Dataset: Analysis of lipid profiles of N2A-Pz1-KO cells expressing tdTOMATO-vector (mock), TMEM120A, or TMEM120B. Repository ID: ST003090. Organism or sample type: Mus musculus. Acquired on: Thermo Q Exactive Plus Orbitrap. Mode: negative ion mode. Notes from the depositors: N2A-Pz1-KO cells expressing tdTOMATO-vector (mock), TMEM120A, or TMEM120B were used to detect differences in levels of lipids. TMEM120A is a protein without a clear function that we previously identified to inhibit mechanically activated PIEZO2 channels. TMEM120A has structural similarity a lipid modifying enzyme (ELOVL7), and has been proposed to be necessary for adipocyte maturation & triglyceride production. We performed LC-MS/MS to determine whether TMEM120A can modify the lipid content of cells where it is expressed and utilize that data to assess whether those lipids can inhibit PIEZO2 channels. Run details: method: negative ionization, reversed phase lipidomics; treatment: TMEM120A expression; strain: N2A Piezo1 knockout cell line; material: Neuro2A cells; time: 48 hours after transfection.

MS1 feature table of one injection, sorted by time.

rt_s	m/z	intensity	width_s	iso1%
805	878.642	5.6e4	8	-
806	893.626	2.0e5	6	-
806	757.503	8.0e4	10	-
806	878.593	3.5e5	13	-
806	735.555	2.3e5	13	-
806	439.379	1.2e5	16	-
806	658.409	8.1e4	8	-
807	846.343	1.9e5	11	50
807	820.554	1.8e5	17	-
807	1135.722	1.7e5	15	-
807	794.541	1.1e5	4	-
807	844.514	1.0e5	6	50
807	888.353	9.9e4	11	-
807	239.096	5.4e4	7	-
807	290.969	4.9e4	9	-
807	877.584	2.8e5	15	-
807	873.589	2.5e5	16	-
807	748.553	2.5e5	14	-
807	829.598	2.2e5	14	-
807	720.483	1.3e5	7	49
807	878.616	1.3e5	9	-
807	812.585	1.1e5	8	-
807	873.639	9.4e4	10	54
807	894.629	8.6e4	6	-
807	657.494	7.7e4	9	-
807	485.363	7.0e4	6	-
807	880.598	6.7e4	12	-
807	624.484	5.0e4	2	-
808	767.238	3.6e5	15	-
808	903.599	2.7e5	9	-
808	580.364	1.8e5	8	-
808	832.570	1.7e5	10	-
808	948.599	1.6e5	11	-
808	426.876	1.6e5	18	-
808	305.023	1.2e5	8	-
808	900.636	1.2e5	12	-
808	742.539	1.1e5	9	-
808	946.643	1.1e5	4	-
808	736.555	9.1e4	7	-
808	265.048	7.2e4	11	-
808	612.521	7.1e4	3	-
808	651.444	7.0e4	9	84
808	780.534	6.6e4	7	-
808	262.038	6.6e4	3	-
808	213.150	6.0e4	13	-
808	761.556	4.7e4	5	-
808	876.636	3.5e5	12	58
808	796.513	2.0e5	9	51
808	853.276	2.0e5	10	-
808	477.371	1.7e5	7	50
808	854.269	1.5e5	12	-
808	855.247	1.3e5	8	-
808	545.384	1.3e5	9	-
808	865.312	9.9e4	8	-
808	519.364	8.0e4	5	-
808	783.518	6.0e4	10	-
809	819.552	2.9e5	13	-
809	822.567	2.7e5	9	59
809	266.151	2.0e5	11	-
809	485.273	1.9e5	6	-
809	219.027	1.3e5	9	-
809	622.586	1.1e5	8	-
809	843.555	1.1e5	7	-
809	749.556	1.1e5	15	-
809	781.580	1.1e5	6	-
809	623.481	1.1e5	5	-
809	896.617	1.1e5	11	-
809	521.359	8.8e4	6	-
809	593.587	6.1e4	9	-
809	206.007	5.6e4	5	-
809	389.269	5.3e4	17	-
809	527.431	2.7e5	9	-
809	567.356	2.5e5	5	52
809	820.512	2.3e5	9	-
809	509.338	2.2e5	8	39
809	1161.737	1.6e5	12	-
809	618.378	1.2e5	7	-
809	899.605	1.1e5	10	52
809	508.341	1.1e5	8	-
809	797.606	1.1e5	11	-
809	233.045	1.0e5	13	-
809	926.651	8.6e4	7	-
809	313.078	8.3e4	8	-
809	495.363	6.1e4	7	-
810	828.577	3.7e5	11	52
810	337.236	2.1e5	17	-
810	435.315	1.4e5	7	-
810	787.578	1.3e5	7	-
810	807.587	1.1e5	9	-
810	753.543	1.1e5	8	-
810	592.398	1.0e5	7	-
810	217.035	9.2e4	8	-
810	267.144	8.3e4	10	-
810	759.502	7.6e4	12	-
810	379.252	7.4e4	11	-
810	427.054	7.3e4	6	-
810	520.363	7.2e4	4	-
810	813.587	5.8e4	7	-
810	634.373	5.3e4	6	-
811	297.153	3.9e5	11	23
811	488.379	2.7e5	8	26
811	621.583	2.6e5	10	-
811	587.371	1.8e5	4	-
811	904.604	1.8e5	11	-
811	721.290	1.7e5	7	-
811	717.517	1.6e5	11	-
811	492.350	1.2e5	6	-
811	559.360	1.0e5	5	-
811	239.060	9.4e4	20	-
811	558.364	7.3e4	6	-
811	492.889	7.2e4	20	-
811	814.526	6.8e4	5	-
811	313.164	6.7e4	8	-
811	236.971	5.8e4	14	-
811	685.347	5.2e4	5	-
811	535.360	3.3e5	7	-
811	692.452	3.1e5	10	45
811	792.535	3.0e5	12	-
811	464.335	2.6e5	6	23
811	816.294	2.3e5	10	49
811	736.478	2.0e5	8	38
811	218.031	1.9e5	9	-
811	780.251	1.8e5	5	37
811	774.539	1.6e5	9	-
811	326.187	1.5e5	9	-
811	586.375	1.3e5	7	-
811	821.516	1.2e5	7	-
811	504.390	1.0e5	7	-
811	870.530	9.9e4	8	59
811	864.337	8.2e4	8	-
811	562.375	8.0e4	6	-
811	561.466	7.9e4	8	-
812	421.330	3.5e5	8	23
812	393.374	2.9e5	14	-
812	648.497	2.8e5	7	52
812	428.874	2.6e5	20	-
812	341.333	2.4e5	8	-
812	488.894	1.9e5	16	-
812	703.518	1.8e5	13	-
812	838.600	1.6e5	8	59
812	750.533	1.4e5	7	59
812	204.036	1.3e5	12	-
812	529.279	1.2e5	7	-
812	580.865	1.2e5	12	-
812	755.957	9.9e4	10	-
812	608.393	9.8e4	10	-
812	1162.740	9.5e4	10	-
812	836.315	8.7e4	7	-
812	745.520	8.2e4	5	-
812	949.602	7.8e4	10	-
812	399.348	7.2e4	4	-
812	253.144	5.7e4	5	-
812	824.583	3.4e5	11	60
812	694.271	3.0e5	6	29
812	762.568	2.1e5	9	59
812	924.597	2.0e5	10	69
812	467.244	1.5e5	17	-
812	834.588	1.4e5	11	-
812	920.625	1.4e5	11	-
812	864.636	1.1e5	9	-
812	563.371	1.0e5	8	-
812	499.473	9.4e4	13	-
812	807.269	8.0e4	7	-
812	780.333	6.7e4	10	-
812	821.556	5.6e4	2	-
813	800.584	2.4e5	11	-
813	752.540	1.6e5	8	-
813	886.582	1.4e5	13	-
813	818.549	1.1e5	8	-
813	528.435	8.1e4	10	-
813	845.570	7.0e4	8	-
813	555.510	3.0e5	9	45
813	779.592	2.6e5	8	25
813	845.604	2.1e5	11	-
813	401.319	1.6e5	7	-
813	486.898	1.1e5	24	-
813	531.466	8.7e4	6	-
813	718.521	8.2e4	2	-
813	461.330	7.7e4	5	-
813	754.536	6.5e4	5	-
813	594.341	5.6e4	7	-
814	558.485	1.5e5	6	-
814	871.619	1.2e5	8	-
814	578.346	8.6e4	6	-
814	835.591	7.9e4	9	-
814	403.316	6.4e4	4	-
814	375.303	1.2e5	8	-
814	912.596	1.1e5	6	-
814	394.377	1.0e5	11	-
814	417.322	6.5e4	11	-
814	316.907	6.2e4	10	-
814	206.007	5.7e4	4	-
815	858.587	3.7e5	9	53
815	768.534	3.2e5	5	43
815	962.332	9.7e4	7	-
815	839.624	6.5e4	9	-
815	431.048	6.2e4	4	-
815	846.530	2.5e5	7	58
815	952.290	2.3e5	12	40
815	1129.745	1.4e5	5	88
